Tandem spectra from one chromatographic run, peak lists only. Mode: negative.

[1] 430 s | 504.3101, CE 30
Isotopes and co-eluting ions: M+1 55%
abundant (50-100%): 279.233

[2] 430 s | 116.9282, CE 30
abundant (50-100%): 100.925

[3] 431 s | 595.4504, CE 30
abundant (50-100%): 152.995 / 279.233 | less abundant (10-50%): 241.012 / 315.049 / 223.001 | low abundance (0-10%): 259.021 / 595.441 / 153.064 / 333.059 / 171.006

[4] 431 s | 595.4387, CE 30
abundant (50-100%): 152.996 / 279.233 | less abundant (10-50%): 315.049 / 241.012 / 223.002 | low abundance (0-10%): 279.332 / 259.024 / 333.061 / 171.007 / 153.060 / 153.073

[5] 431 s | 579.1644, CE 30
abundant (50-100%): 225.008 | less abundant (10-50%): 164.986 / 299.044 / 279.233 / 152.986 / 243.019 | low abundance (0-10%): 206.997 / 148.991 / 125.025 / 134.975 / 225.105

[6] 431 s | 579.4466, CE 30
abundant (50-100%): 225.008 | less abundant (10-50%): 164.986 / 299.045 / 579.446 / 279.234 / 152.986 | low abundance (0-10%): 206.997 / 243.018 / 148.990 / 122.976 / 125.025 / 134.976 / 182.996

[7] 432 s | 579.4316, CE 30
abundant (50-100%): 225.007 | less abundant (10-50%): 164.987 / 299.044 / 579.429 / 279.233 / 243.018 | low abundance (0-10%): 152.986 / 125.024 / 206.997 / 182.996 / 148.990

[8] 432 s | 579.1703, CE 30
abundant (50-100%): 225.007 | less abundant (10-50%): 299.045 / 164.986 / 243.019 / 279.234 | low abundance (0-10%): 152.986 / 206.997 / 125.024 / 579.173 / 148.991 / 122.974

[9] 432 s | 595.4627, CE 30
abundant (50-100%): 152.996 / 279.233 | less abundant (10-50%): 241.012 / 315.049 / 223.002 | low abundance (0-10%): 259.023 / 333.059 / 171.005 / 153.074 / 279.339

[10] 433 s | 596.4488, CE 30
abundant (50-100%): 152.995 / 280.236 | less abundant (10-50%): 279.233 / 315.049 / 241.012 / 316.053 / 153.999 / 223.001 / 242.016 | low abundance (0-10%): 171.007 / 224.006 / 153.073 / 333.062 / 259.020 / 260.028 / 280.353

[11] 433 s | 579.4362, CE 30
abundant (50-100%): 225.008 | less abundant (10-50%): 579.444 / 299.044 / 164.986 / 579.429 / 279.233 / 152.986 | low abundance (0-10%): 206.997 / 243.016 / 148.991 / 125.024 / 134.975 / 182.996 / 136.991

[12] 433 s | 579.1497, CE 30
abundant (50-100%): 225.008 | less abundant (10-50%): 299.044 / 164.986 / 279.233 / 152.986 / 579.155 / 243.019 | low abundance (0-10%): 206.997 / 125.024 / 148.991 / 182.998 / 122.975 / 225.099

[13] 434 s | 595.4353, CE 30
abundant (50-100%): 152.996 / 279.233 | less abundant (10-50%): 241.012 / 315.049 / 223.002 | low abundance (0-10%): 279.336 / 259.023 / 333.059 / 171.006 / 153.066

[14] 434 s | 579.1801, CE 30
abundant (50-100%): 225.007 | less abundant (10-50%): 299.045 / 164.986 / 279.233 / 243.018 | low abundance (0-10%): 152.986 / 206.998 / 125.024 / 148.991 / 182.996 / 579.188 / 134.975 / 122.976

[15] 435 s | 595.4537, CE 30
abundant (50-100%): 152.996 / 279.233 | less abundant (10-50%): 241.012 / 315.049 / 223.001 | low abundance (0-10%): 279.338 / 171.006 / 333.059 / 259.023 / 153.065 / 153.082

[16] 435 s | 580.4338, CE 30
abundant (50-100%): 225.008 | less abundant (10-50%): 580.436 / 226.011 / 152.987 / 299.044 / 164.986 / 280.236 / 148.992 | low abundance (0-10%): 206.999 / 134.976 / 300.047 / 243.018 / 279.233 / 244.016 / 122.976 / 182.998

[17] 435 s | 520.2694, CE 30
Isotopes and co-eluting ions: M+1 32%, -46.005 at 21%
abundant (50-100%): 152.995

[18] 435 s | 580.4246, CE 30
abundant (50-100%): 225.007 | less abundant (10-50%): 226.011 / 164.986 / 299.046 / 280.239 / 300.049 / 152.987 | low abundance (0-10%): 243.019 / 279.233 / 407.665 / 122.976 / 148.990 / 207.000 / 125.022 / 182.996 / 288.232

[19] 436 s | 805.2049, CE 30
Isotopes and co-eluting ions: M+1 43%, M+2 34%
abundant (50-100%): 130.943 / 100.933

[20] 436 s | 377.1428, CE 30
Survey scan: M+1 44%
abundant (50-100%): 116.928 | less abundant (10-50%): 100.934 | low abundance (0-10%): 364.461

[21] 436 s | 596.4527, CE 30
abundant (50-100%): 152.996 / 280.237 | less abundant (10-50%): 241.012 / 279.233 / 315.049 / 316.053 / 223.002 / 242.016 / 153.999 | low abundance (0-10%): 171.006 / 224.005 / 259.022 / 237.727 / 153.059

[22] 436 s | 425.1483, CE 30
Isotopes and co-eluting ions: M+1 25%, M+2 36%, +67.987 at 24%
abundant (50-100%): 102.935 / 215.038

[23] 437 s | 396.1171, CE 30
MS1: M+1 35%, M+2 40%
abundant (50-100%): 118.899 | less abundant (10-50%): 119.907 / 103.912 / 135.901

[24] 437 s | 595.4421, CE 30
abundant (50-100%): 279.233 / 152.995 | less abundant (10-50%): 241.012 / 315.049 / 223.001 | low abundance (0-10%): 333.059 / 171.007 / 259.024 / 153.066 / 279.336 / 595.438 / 153.078

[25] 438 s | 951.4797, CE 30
abundant (50-100%): 951.480 | less abundant (10-50%): 600.224 / 277.218 | low abundance (0-10%): 163.218

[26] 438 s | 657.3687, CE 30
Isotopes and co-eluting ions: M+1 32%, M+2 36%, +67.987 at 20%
abundant (50-100%): 277.218 | less abundant (10-50%): 335.154 / 291.163 / 289.145 | low abundance (0-10%): 290.206 / 275.199

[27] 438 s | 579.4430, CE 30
abundant (50-100%): 225.008 | less abundant (10-50%): 299.045 / 164.986 / 152.986 / 206.997 / 279.233 / 579.446 | low abundance (0-10%): 243.018 / 125.023 / 148.991 / 122.976 / 225.096

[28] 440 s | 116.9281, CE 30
abundant (50-100%): 100.925

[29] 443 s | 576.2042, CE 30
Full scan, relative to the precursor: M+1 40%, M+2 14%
abundant (50-100%): 485.165 / 467.153 / 468.160 / 576.209 / 236.926 / 164.903 / 172.955 | less abundant (10-50%): 402.240 / 540.183 / 466.146 / 116.929 / 171.009

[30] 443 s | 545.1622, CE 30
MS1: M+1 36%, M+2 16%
abundant (50-100%): 477.283 | less abundant (10-50%): 193.907 / 178.886 / 164.904 / 152.996 / 545.159 / 250.942 / 194.916 / 206.916 / 277.218 / 178.919 / 210.910 / 110.985 / 527.152 / 167.010 | low abundance (0-10%): 100.935 / 476.282 / 253.223

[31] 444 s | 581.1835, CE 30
abundant (50-100%): 277.217 | less abundant (10-50%): 236.927 / 445.238 / 581.185 / 171.007 / 225.006 / 227.004 / 178.883 / 220.932 | low abundance (0-10%): 235.921 / 100.934 / 309.954 / 276.958 / 172.955 / 252.921 / 205.905 / 218.914 / 490.142 / 116.928 / 278.934 / 150.978

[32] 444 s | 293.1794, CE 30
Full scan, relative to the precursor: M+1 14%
abundant (50-100%): 293.181 | less abundant (10-50%): 221.175

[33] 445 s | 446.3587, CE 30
abundant (50-100%): 278.221 | less abundant (10-50%): 277.217 | low abundance (0-10%): 185.022 / 278.332 / 110.985

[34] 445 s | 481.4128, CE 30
abundant (50-100%): 245.043 / 152.995 | less abundant (10-50%): 253.217 / 171.006

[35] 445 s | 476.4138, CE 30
abundant (50-100%): 152.996 / 171.006 | less abundant (10-50%): 402.242 | low abundance (0-10%): 476.410 / 214.048 / 171.097 / 153.061 / 384.232

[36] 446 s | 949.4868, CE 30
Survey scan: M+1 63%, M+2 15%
abundant (50-100%): 481.258 | less abundant (10-50%): 949.485 / 245.045 / 253.216 | low abundance (0-10%): 277.218 / 445.242

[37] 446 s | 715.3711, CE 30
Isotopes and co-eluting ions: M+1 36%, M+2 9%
abundant (50-100%): 541.318 | less abundant (10-50%): 192.045 | low abundance (0-10%): 465.303 / 173.044 / 177.019 / 193.049 / 133.029 / 715.378 / 466.003

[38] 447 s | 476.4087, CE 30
abundant (50-100%): 171.006 / 152.996 | less abundant (10-50%): 402.242 | low abundance (0-10%): 153.064 / 171.080 / 384.231 / 214.049 / 171.096

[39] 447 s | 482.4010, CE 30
abundant (50-100%): 245.043 / 152.995 | less abundant (10-50%): 246.047 / 254.220 / 171.006 / 153.999 | low abundance (0-10%): 253.218 / 172.010 / 245.140

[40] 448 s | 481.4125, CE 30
abundant (50-100%): 245.044 / 152.996 | less abundant (10-50%): 253.217 / 171.006 | low abundance (0-10%): 245.151

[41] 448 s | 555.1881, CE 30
abundant (50-100%): 225.008 | less abundant (10-50%): 164.986 / 299.044 / 255.233 / 152.986 / 555.183 / 206.997 | low abundance (0-10%): 243.018 / 148.991 / 125.024 / 182.997 / 122.976 / 134.975

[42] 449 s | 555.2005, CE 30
abundant (50-100%): 225.008 | less abundant (10-50%): 299.045 / 164.986 / 255.233 / 152.986 | low abundance (0-10%): 206.997 / 243.018 / 148.991 / 125.024 / 555.202 / 182.997 / 134.975

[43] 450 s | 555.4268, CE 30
abundant (50-100%): 225.007 | less abundant (10-50%): 164.986 / 299.045 / 255.233 / 555.430 / 152.987 / 206.997 | low abundance (0-10%): 243.017 / 148.991 / 125.024 / 182.997 / 122.975

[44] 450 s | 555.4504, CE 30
abundant (50-100%): 225.008 | less abundant (10-50%): 164.986 / 299.045 / 555.452 / 255.233 / 152.986 / 206.996 | low abundance (0-10%): 243.018 / 148.991 / 125.024 / 182.997 / 122.975 / 225.091

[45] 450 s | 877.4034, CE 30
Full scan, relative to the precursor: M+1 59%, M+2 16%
abundant (50-100%): 715.372 | less abundant (10-50%): 173.045 / 541.317 / 877.404 / 179.035 | low abundance (0-10%): 161.023 / 351.075 / 335.080 / 135.044 / 715.507 / 717.460 / 133.030 / 715.890 / 716.004

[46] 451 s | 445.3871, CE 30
abundant (50-100%): 277.218 | low abundance (0-10%): 277.334 / 185.022

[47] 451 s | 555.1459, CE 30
abundant (50-100%): 225.008 | less abundant (10-50%): 299.045 / 164.986 / 206.997 / 255.233 / 152.986 / 243.018 | low abundance (0-10%): 148.991 / 125.024 / 225.101 / 182.998 / 122.975 / 134.975

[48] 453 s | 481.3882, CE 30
abundant (50-100%): 245.043 / 152.996 | less abundant (10-50%): 253.217 / 171.006

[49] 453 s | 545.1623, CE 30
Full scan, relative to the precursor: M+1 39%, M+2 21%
abundant (50-100%): 178.885 / 193.909 / 164.906 | less abundant (10-50%): 194.914 / 110.986 / 249.936 / 178.922 / 210.908 / 151.016 / 545.163 / 266.938 / 477.282 / 219.922 / 116.929

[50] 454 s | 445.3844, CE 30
abundant (50-100%): 277.217 | low abundance (0-10%): 167.011 / 185.022 / 277.332 / 277.319 / 110.985

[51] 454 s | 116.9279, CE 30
abundant (50-100%): 100.925

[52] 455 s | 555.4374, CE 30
abundant (50-100%): 225.007 | less abundant (10-50%): 164.986 / 299.045 / 255.233 / 152.986 | low abundance (0-10%): 148.991 / 243.018 / 206.996 / 125.024 / 182.996 / 134.975 / 555.434 / 122.975

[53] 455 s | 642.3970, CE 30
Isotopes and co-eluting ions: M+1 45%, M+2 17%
abundant (50-100%): 362.156 / 642.397 | less abundant (10-50%): 363.167 / 344.142 | low abundance (0-10%): 279.235

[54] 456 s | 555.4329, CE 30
abundant (50-100%): 225.008 | less abundant (10-50%): 164.986 / 555.431 / 299.045 / 255.233 / 206.997 / 152.986 | low abundance (0-10%): 125.024 / 148.991 / 243.018 / 134.976 / 122.976

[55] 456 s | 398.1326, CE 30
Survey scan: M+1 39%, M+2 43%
abundant (50-100%): 118.900 / 119.907 | less abundant (10-50%): 103.911 / 225.167

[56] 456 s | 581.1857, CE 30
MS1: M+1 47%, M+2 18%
abundant (50-100%): 277.217 | less abundant (10-50%): 445.235 / 236.927 / 473.138 / 409.170 | low abundance (0-10%): 490.144 / 246.943

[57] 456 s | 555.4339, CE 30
abundant (50-100%): 225.007 | less abundant (10-50%): 164.986 / 299.044 / 555.427 / 152.985 / 255.233 | low abundance (0-10%): 206.997 / 243.017 / 125.024 / 148.992 / 182.997 / 134.976

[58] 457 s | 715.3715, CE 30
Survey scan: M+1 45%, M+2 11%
abundant (50-100%): 173.045 | less abundant (10-50%): 715.372 / 541.322 | low abundance (0-10%): 155.034 / 351.073 / 111.045 / 215.059 / 177.021 / 683.361

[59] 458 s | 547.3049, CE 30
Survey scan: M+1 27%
abundant (50-100%): 379.286 | less abundant (10-50%): 347.260 | low abundance (0-10%): 167.012

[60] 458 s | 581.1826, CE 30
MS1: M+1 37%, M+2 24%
abundant (50-100%): 277.217 | less abundant (10-50%): 236.927 / 445.236 / 581.185 / 152.996 / 206.915 / 235.915 / 171.007 / 100.935 / 298.967 / 163.897 / 490.148 / 188.904 / 278.939

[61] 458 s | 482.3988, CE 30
abundant (50-100%): 152.996 / 245.043 | less abundant (10-50%): 246.047 / 254.221 / 171.007 / 154.000 / 253.218 | low abundance (0-10%): 227.033 / 172.009 / 153.073 / 246.138 / 228.036

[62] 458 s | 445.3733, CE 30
abundant (50-100%): 277.218 | low abundance (0-10%): 167.011 / 277.327 / 185.022 / 110.985 / 277.309 / 275.202

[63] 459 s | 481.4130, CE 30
abundant (50-100%): 152.995 / 245.043 | less abundant (10-50%): 253.217 / 171.006 | low abundance (0-10%): 227.033 / 153.074 / 153.059

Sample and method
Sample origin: Ipomoea batatas
Acquired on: Shimadzu LCMS-9030
Strain: Blesbok
Material: leaves
Extract: 80% methanol
Method: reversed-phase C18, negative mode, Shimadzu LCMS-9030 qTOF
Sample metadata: chromatography: Reversed phase; Shim pack Velox C18 (100 x 2.1 mm, 2.7 um); sample source: leaves Biological Replication
Title: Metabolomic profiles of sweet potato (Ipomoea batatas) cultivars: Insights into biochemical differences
